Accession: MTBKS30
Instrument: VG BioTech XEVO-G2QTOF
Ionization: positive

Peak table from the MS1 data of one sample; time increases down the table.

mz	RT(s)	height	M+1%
1340.431	289	8.3e2	-
620.252	289	7.3e2	-
805.321	289	6.8e2	-
1230.421	290	9.8e2	-
634.241	290	1.1e3	-
810.338	290	8.8e2	-
519.207	290	7.0e2	-
467.245	290	8.1e2	-
707.303	290	6.1e2	-
1379.414	290	6.1e2	-
673.202	290	4.7e2	-
632.217	290	7.1e2	-
708.301	290	6.5e2	-
251.139	290	4.7e2	-
634.229	290	9.8e2	-
1379.451	290	5.5e2	88
810.324	290	5.5e2	41
519.199	291	6.7e2	-
673.219	291	1.1e3	-
449.109	291	6.1e2	-
567.219	291	4.7e2	-
787.311	291	7.9e2	74
664.251	291	5.6e2	-
251.134	291	4.8e2	-
181.123	291	4.8e2	-
694.232	291	4.6e2	-
678.242	291	1.4e3	-
562.410	291	8.3e2	-
679.246	291	6.4e2	-
1339.465	291	5.9e2	-
809.320	291	5.5e2	-
1104.427	292	9.9e2	46
1275.373	292	5.5e2	-
501.206	292	5.3e2	-
835.267	292	6.4e2	-
634.225	292	4.7e2	49
808.319	292	9.4e2	-
663.246	292	7.4e2	-
649.148	292	6.4e2	38
1340.424	292	5.3e2	33
1455.530	292	5.2e2	64
1284.897	292	5.2e2	-
1059.432	293	5.4e2	-
527.193	293	1.4e3	36
1274.377	293	1.3e3	69
1275.365	293	8.8e2	-
1209.364	293	8.0e2	-
207.066	293	1.3e3	-
1285.398	293	1.1e3	85
1186.517	293	7.1e2	-
501.212	293	6.9e2	-
1058.427	293	6.1e2	-
609.176	293	5.8e2	-
634.233	293	4.7e2	-
1208.369	293	1.4e3	-
609.167	293	8.8e2	-
509.187	293	8.4e2	-
561.175	293	4.7e2	-
1187.533	293	8.9e2	-
808.328	293	8.3e2	-
780.259	293	7.9e2	-
1114.462	293	7.7e2	-
122.028	293	4.6e2	-
483.209	294	9.0e2	-
1276.379	294	5.7e2	60
305.252	294	5.4e2	-
1274.390	294	1.1e3	-
509.178	294	5.4e2	-
1115.455	294	5.0e2	44
1188.554	294	4.9e2	-
483.202	294	1.1e3	-
652.213	294	8.1e2	-
111.020	294	6.1e2	-
1186.529	294	1.3e3	-
780.247	294	6.7e2	-
501.217	294	6.9e2	-
377.292	294	6.2e2	-
691.219	294	5.3e2	-
305.248	294	7.3e2	-
656.164	294	5.6e2	41
648.152	295	1.2e3	-
652.233	295	5.7e2	-
663.242	295	5.7e2	-
501.212	295	5.3e2	-
321.250	295	5.1e2	-
377.282	295	4.9e2	-
323.259	295	1.1e3	-
479.186	295	6.1e2	-
503.275	295	5.4e2	-
1129.407	295	4.6e2	54
631.196	295	5.0e2	-
655.165	295	1.6e3	-
535.356	295	6.8e2	-
251.137	295	6.2e2	-
497.161	295	5.4e2	-
581.205	295	4.5e2	-
137.096	296	1.3e3	-
403.174	296	1.3e3	-
1128.410	296	1.1e3	105
173.133	296	5.4e2	-
